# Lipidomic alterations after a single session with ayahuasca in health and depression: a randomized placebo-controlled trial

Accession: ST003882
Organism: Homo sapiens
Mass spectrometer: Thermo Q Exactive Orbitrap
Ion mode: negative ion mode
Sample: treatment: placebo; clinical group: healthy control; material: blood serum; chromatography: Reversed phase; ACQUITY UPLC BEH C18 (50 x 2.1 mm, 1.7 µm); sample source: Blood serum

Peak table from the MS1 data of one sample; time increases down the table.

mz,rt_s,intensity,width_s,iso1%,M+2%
433.208,603,1.0e5,4,-,-
280.974,604,1.8e5,48,-,-
520.242,604,1.7e5,7,-,-
509.316,604,1.7e5,17,-,-
118.918,604,1.4e5,9,-,-
248.080,605,1.4e5,4,-,-
315.181,605,1.7e5,16,-,-
229.144,605,1.4e5,9,-,-
202.997,606,1.8e5,14,-,-
227.129,606,1.4e5,8,-,-
431.229,607,2.5e5,14,-,-
407.187,607,2.1e5,5,-,-
113.061,607,2.0e5,6,-,-
327.254,607,1.6e5,14,-,-
283.192,607,1.5e5,6,-,-
216.004,607,1.3e5,9,-,-
173.082,607,1.2e5,35,-,-
318.036,608,4.4e5,24,-,-
640.265,608,2.5e5,6,-,-
298.156,608,2.5e5,19,-,-
391.306,608,2.2e5,5,-,-
345.156,608,1.9e5,37,-,-
216.919,608,1.8e5,19,-,-
243.160,608,1.6e5,14,-,-
317.197,608,1.5e5,35,-,-
766.288,608,3.9e5,14,49,-
141.011,608,3.2e5,9,-,-
475.255,608,2.2e5,17,-,-
486.310,608,2.0e5,14,-,-
473.282,608,1.9e5,5,-,-
375.203,608,1.9e5,4,-,-
448.336,608,1.8e5,9,-,-
445.243,608,1.8e5,21,-,-
715.287,608,1.8e5,4,-,-
298.247,608,1.4e5,4,-,-
561.326,609,3.5e5,14,-,-
630.342,609,2.7e5,22,-,-
711.304,609,2.4e5,9,-,-
461.240,609,2.3e5,5,-,-
377.004,609,1.9e5,11,-,-
199.134,609,1.9e5,13,-,-
665.582,609,1.8e5,4,-,-
213.015,609,1.6e5,19,-,-
689.309,609,1.5e5,7,-,-
459.260,609,1.4e5,29,-,-
124.849,609,1.2e5,5,-,-
313.165,610,3.0e5,19,-,-
828.283,610,2.2e5,6,-,-
387.203,610,2.0e5,16,-,-
879.280,610,1.7e5,4,-,-
225.113,610,1.7e5,11,-,-
215.129,610,1.6e5,23,-,-
371.171,610,1.3e5,11,-,-
355.011,610,3.8e5,37,-,-
389.077,610,3.4e5,70,-,-
361.187,610,2.0e5,19,-,-
211.134,610,2.0e5,27,-,-
157.051,610,1.9e5,21,-,-
209.004,610,1.8e5,5,-,-
567.378,610,1.5e5,7,-,-
503.287,610,1.5e5,7,-,-
255.124,610,1.4e5,5,-,-
345.191,610,1.2e5,4,-,-
217.014,611,3.6e5,5,-,-
141.023,611,3.0e5,23,-,-
301.166,611,2.6e5,11,-,-
415.234,611,2.2e5,15,-,-
378.058,611,2.1e5,11,-,-
819.312,611,2.0e5,6,-,-
331.176,611,1.9e5,23,-,-
769.316,611,1.8e5,7,-,-
287.912,611,1.7e5,11,-,-
156.998,611,1.6e5,57,-,-
531.284,612,2.7e5,13,-,-
227.165,612,2.0e5,89,-,-
118.918,612,1.9e5,12,-,-
369.301,612,1.9e5,29,-,-
361.223,612,1.7e5,4,-,-
380.033,613,3.4e5,102,-,-
203.030,613,2.4e5,21,-,-
229.108,613,2.0e5,9,-,-
547.261,613,1.8e5,5,-,-
734.568,613,1.8e5,12,-,-
116.921,613,1.3e5,5,-,-
501.416,614,4.7e5,6,48,-
447.333,614,4.1e5,22,-,-
409.405,614,3.3e5,30,-,-
285.271,614,1.7e5,6,-,-
424.424,614,1.3e5,6,-,-
665.609,615,2.3e5,11,-,-
169.929,615,2.2e5,9,-,-
180.067,615,1.9e5,5,-,-
854.592,615,1.6e5,9,-,-
216.004,615,1.9e5,5,-,-
113.061,615,1.6e5,6,-,-
766.342,616,2.1e5,11,-,-
276.931,616,1.7e5,5,-,-
183.033,617,2.9e5,50,-,-
354.926,617,1.7e5,3,-,-
465.039,617,1.6e5,6,-,-
187.098,618,2.3e5,24,-,-
401.218,618,2.2e5,26,-,-
168.020,618,1.6e5,46,-,-
243.160,618,1.6e5,6,-,-
300.081,619,2.5e5,34,-,-
200.945,619,2.5e5,14,-,-
762.599,619,2.1e5,11,-,-
201.077,619,2.0e5,37,-,-
597.217,619,2.0e5,6,-,-
146.025,620,2.7e5,7,-,-
243.124,620,2.3e5,34,-,-
372.886,620,1.9e5,5,-,-
101.061,620,1.8e5,4,-,-
343.176,620,1.8e5,16,-,-
327.145,620,1.5e5,5,-,-
257.140,620,2.3e5,22,-,-
487.290,620,2.2e5,12,-,-
468.837,620,2.2e5,6,-,-
473.282,620,2.1e5,7,-,-
382.915,620,1.9e5,5,-,-
257.103,620,1.9e5,29,-,-
229.038,621,4.8e5,137,-,-
423.421,621,4.1e5,23,-,-
407.283,621,3.0e5,13,-,-
563.284,621,2.3e5,8,-,-
283.191,621,2.0e5,9,-,-
373.010,621,1.9e5,4,-,-
535.386,622,4.8e5,23,36,-
408.870,622,4.3e5,13,-,-
350.850,622,3.6e5,42,-,-
537.015,622,1.9e5,7,-,-
391.316,622,1.6e5,6,-,-
312.899,623,3.0e5,34,-,-
275.026,623,2.8e5,9,-,-
465.335,623,2.8e5,5,-,-
465.431,623,2.6e5,25,-,-
531.284,623,2.3e5,5,-,-
457.999,623,2.2e5,18,-,-
144.111,623,2.1e5,11,-,-
178.943,623,1.9e5,5,-,-
156.944,623,4.1e5,38,-,-
973.784,623,3.9e5,6,-,-
314.981,623,3.7e5,27,-,-
285.026,623,3.5e5,70,-,-
765.341,623,3.0e5,22,-,-
661.526,623,2.9e5,36,-,-
769.317,623,2.5e5,12,-,-
403.197,623,2.4e5,18,-,-
269.013,623,2.3e5,17,-,-
256.946,624,3.9e5,47,-,-
141.023,624,3.9e5,14,-,-
616.271,624,3.5e5,21,-,-
471.281,624,2.9e5,5,-,-
562.289,624,2.6e5,26,-,-
300.912,624,2.5e5,28,-,-
300.263,624,2.3e5,13,-,-
327.254,624,2.3e5,5,-,-
259.119,624,2.3e5,29,-,-
300.080,624,2.2e5,4,-,-
445.243,624,1.8e5,8,-,-
213.026,625,4.0e5,73,-,-
314.916,625,3.3e5,39,-,-
711.304,625,3.2e5,27,-,-
418.955,625,2.8e5,16,-,-
345.228,625,2.8e5,6,-,-
819.313,625,2.5e5,10,-,-
390.843,625,2.1e5,4,-,-
217.087,625,1.9e5,16,-,-
526.331,625,5.0e5,16,-,-
483.263,625,4.6e5,39,-,-
643.355,625,3.9e5,29,-,-
695.631,625,3.6e5,5,-,-
203.991,625,3.3e5,30,-,-
494.828,625,3.1e5,18,-,-
491.245,625,3.0e5,13,-,-
445.257,625,2.9e5,9,-,-
328.885,625,2.8e5,6,-,-
228.205,625,2.6e5,51,-,-
323.220,625,2.4e5,10,-,-
621.002,625,2.3e5,6,-,-
354.926,625,2.0e5,6,-,-
293.891,626,4.9e5,34,-,-
742.298,626,4.1e5,18,-,-
768.316,626,3.6e5,18,-,-
336.952,626,3.3e5,46,-,-
375.294,626,3.1e5,35,-,-
767.286,626,2.8e5,8,-,-
430.836,626,2.7e5,10,-,-
287.045,626,2.6e5,19,-,-
156.999,626,2.4e5,8,-,-
465.040,626,2.3e5,22,-,-
259.155,626,2.1e5,13,-,-
743.295,627,4.6e5,14,-,-
330.947,627,3.0e5,16,-,-
268.902,627,2.3e5,23,-,-
617.269,627,2.1e5,17,-,-
690.561,627,1.8e5,5,-,-
238.989,627,4.9e5,53,-,-
593.319,627,4.1e5,16,-,-
804.264,627,2.6e5,7,-,-
141.062,627,2.2e5,5,-,-
155.947,628,4.5e5,45,-,-
294.888,628,3.9e5,24,-,-
317.160,628,3.5e5,10,-,-
442.980,628,3.4e5,40,-,-
435.861,628,3.2e5,25,-,-
561.452,628,3.1e5,11,-,-
314.873,628,3.0e5,8,-,-
338.914,628,2.9e5,36,-,-
361.187,628,2.9e5,4,-,-
113.061,628,2.8e5,11,-,-
750.304,628,2.5e5,7,-,-
592.922,628,2.5e5,11,-,-
364.889,628,2.2e5,11,-,-
301.078,628,1.8e5,7,-,-
392.905,629,4.9e5,36,-,-
697.327,629,3.2e5,17,-,-
328.959,629,3.2e5,47,-,-
174.992,629,2.9e5,40,-,-
224.993,629,2.8e5,4,-,-
759.566,629,2.8e5,24,-,-
639.265,629,2.7e5,29,-,-
441.018,629,2.4e5,4,-,-
534.821,629,2.3e5,7,-,-
512.838,629,1.6e5,3,-,-
480.325,630,4.5e5,15,-,-
603.251,630,4.2e5,31,-,-
676.293,630,3.9e5,14,-,-
512.856,630,3.2e5,23,-,-
397.932,630,2.7e5,4,-,-
209.934,630,2.4e5,25,-,-
315.927,630,4.0e5,50,-,-
663.630,630,3.7e5,12,-,-
670.574,630,3.5e5,28,-,-
365.032,630,3.2e5,25,-,-
552.365,630,2.6e5,6,-,-
644.358,630,2.0e5,17,-,-
456.936,631,3.1e5,8,-,-
769.367,631,2.7e5,24,-,-
469.311,631,2.6e5,41,-,-
547.295,631,2.5e5,9,-,-
304.964,631,2.5e5,28,-,-
124.848,631,1.9e5,16,-,-
733.566,632,4.9e5,10,-,-
476.984,632,4.3e5,56,-,-
459.327,632,3.9e5,57,-,-
711.343,632,3.9e5,10,-,-
869.611,632,3.8e5,39,-,-
693.339,632,3.6e5,21,-,-
557.301,632,3.2e5,30,-,-
925.630,632,2.6e5,9,-,-
241.145,632,2.4e5,7,-,-
275.971,632,2.4e5,17,-,-
621.208,632,3.6e5,29,-,-
334.939,632,3.4e5,35,-,-
257.140,632,3.2e5,13,-,-
547.262,632,2.8e5,10,-,-
369.301,632,2.5e5,22,-,-
561.326,632,2.1e5,8,-,-
196.994,633,4.8e5,46,-,-
448.997,633,4.4e5,44,-,-
667.316,633,3.6e5,13,-,-
472.917,633,3.2e5,32,-,-
440.950,633,3.1e5,40,-,-
437.026,633,2.9e5,40,-,-
675.347,633,2.9e5,17,-,-
325.311,633,2.7e5,4,-,-
235.954,633,2.6e5,4,-,-
252.979,633,2.6e5,23,-,-
597.218,633,2.4e5,14,-,-
330.947,633,2.2e5,16,-,-
311.902,634,4.8e5,24,-,-
520.242,634,4.8e5,31,-,-
550.840,634,4.6e5,36,-,-
478.934,634,4.3e5,45,-,-
563.277,634,3.1e5,14,-,-
318.037,634,2.9e5,8,-,-
689.309,634,2.6e5,13,-,-
203.030,634,2.4e5,5,-,-
693.246,634,2.2e5,9,-,-
345.156,634,4.3e5,19,-,-
396.983,634,4.1e5,27,-,-
428.915,634,4.1e5,45,-,-
445.257,634,3.7e5,12,-,-
483.002,634,3.2e5,20,-,-
478.986,634,3.1e5,43,-,-
707.656,634,2.8e5,11,-,-
649.506,634,2.2e5,4,-,-
156.999,634,2.0e5,4,-,-
491.246,635,3.0e5,19,-,-
366.271,635,3.0e5,18,-,-
403.197,635,2.6e5,4,-,-
437.276,635,2.6e5,36,-,-
217.087,635,2.3e5,5,-,-
346.878,635,2.1e5,4,-,-
392.893,635,2.0e5,6,-,-
141.023,636,4.4e5,19,-,-
276.943,636,4.4e5,61,-,-
302.999,636,4.4e5,81,-,-
156.001,636,4.1e5,33,-,-
670.298,636,3.8e5,24,-,-
396.876,636,3.3e5,30,-,-
407.283,636,2.5e5,5,-,-
468.837,636,2.3e5,8,-,-
572.823,636,2.1e5,4,-,-
568.353,637,4.2e5,30,-,-
316.924,637,2.9e5,25,-,-
382.916,637,2.1e5,7,-,-
674.349,637,3.7e5,26,-,-
290.884,637,3.4e5,32,-,-
743.335,637,3.3e5,16,-,-
332.884,637,3.2e5,30,-,-
242.221,637,2.6e5,12,-,-
433.208,637,2.3e5,6,-,-
489.270,637,2.2e5,6,-,-
545.458,638,4.4e5,4,-,-
416.976,638,4.0e5,44,-,-
203.983,638,3.7e5,20,-,-
688.311,638,3.5e5,37,-,-
457.999,638,3.5e5,41,-,-
496.890,638,3.4e5,32,-,-
801.264,638,2.8e5,7,-,-
151.040,638,2.6e5,8,-,-
228.045,638,2.6e5,11,-,-
675.520,639,4.9e5,5,-,-
509.359,639,4.8e5,3,-,-
255.949,639,4.4e5,39,-,-
572.877,639,3.9e5,41,-,-
556.857,639,3.8e5,18,-,-
630.342,639,3.5e5,13,-,-
567.378,639,3.4e5,23,-,-
353.930,639,3.2e5,39,-,-
686.569,639,3.1e5,24,-,-
317.197,639,2.7e5,13,-,-
301.078,639,2.5e5,8,-,-
217.089,639,2.2e5,11,-,-
328.885,639,3.0e5,40,-,-
418.955,639,2.0e5,13,-,-
608.453,640,4.0e5,3,-,-
373.011,640,2.9e5,28,-,-
397.931,640,2.2e5,6,-,-
291.008,641,4.4e5,43,-,-
484.313,641,3.4e5,20,-,-
511.331,641,3.0e5,9,-,-
465.264,641,2.3e5,6,-,-
510.918,642,3.7e5,42,-,-
378.985,642,2.7e5,26,-,-
234.976,642,2.5e5,11,-,-
703.661,642,2.5e5,10,-,-
299.187,642,2.4e5,8,-,-
762.508,642,5.0e5,6,62,-
209.004,642,3.5e5,35,-,-
405.270,642,2.3e5,11,-,-
202.997,642,2.3e5,7,-,-
360.017,643,2.3e5,5,-,-
750.304,644,3.2e5,6,-,-
314.873,644,2.7e5,4,-,-
561.326,644,2.5e5,6,-,-
534.821,644,2.6e5,8,-,-
168.020,644,2.4e5,6,-,-
551.363,645,4.8e5,31,-,-
141.022,645,4.5e5,11,-,-
705.676,645,4.2e5,12,-,-
168.914,645,2.1e5,5,-,-
360.977,646,4.9e5,23,-,-
653.492,646,3.6e5,4,-,-
275.026,646,2.4e5,16,-,-
365.032,647,3.5e5,20,-,-
749.703,647,3.2e5,10,-,-
216.917,647,2.5e5,82,-,-
140.972,647,2.4e5,49,-,-
415.198,647,2.1e5,5,-,-
838.327,647,3.7e5,26,-,-
316.924,647,2.6e5,9,-,-
500.916,647,2.6e5,13,-,-
660.553,647,2.4e5,6,-,-
283.192,647,2.4e5,8,-,-
676.293,647,2.2e5,7,-,-
403.234,647,2.2e5,12,-,-
494.899,648,4.2e5,45,-,-
492.962,648,4.2e5,36,-,-
372.886,648,3.3e5,38,-,-
396.876,648,3.1e5,8,-,-
643.555,649,3.9e5,35,-,-
531.284,649,3.6e5,29,-,-
297.008,649,3.5e5,60,-,-
202.997,649,2.6e5,6,-,-
897.347,649,2.2e5,6,-,-
397.931,649,2.1e5,8,-,-
363.203,649,2.0e5,3,-,-
276.959,649,2.8e5,26,-,-
252.979,649,2.7e5,3,-,-
301.078,649,2.6e5,4,-,-
480.326,649,2.5e5,6,-,-
819.595,649,2.5e5,16,-,-
385.188,649,1.7e5,4,-,-
287.045,650,3.1e5,63,-,-
535.386,650,2.6e5,5,-,-
429.250,650,2.5e5,8,-,-
314.980,650,2.5e5,11,-,-
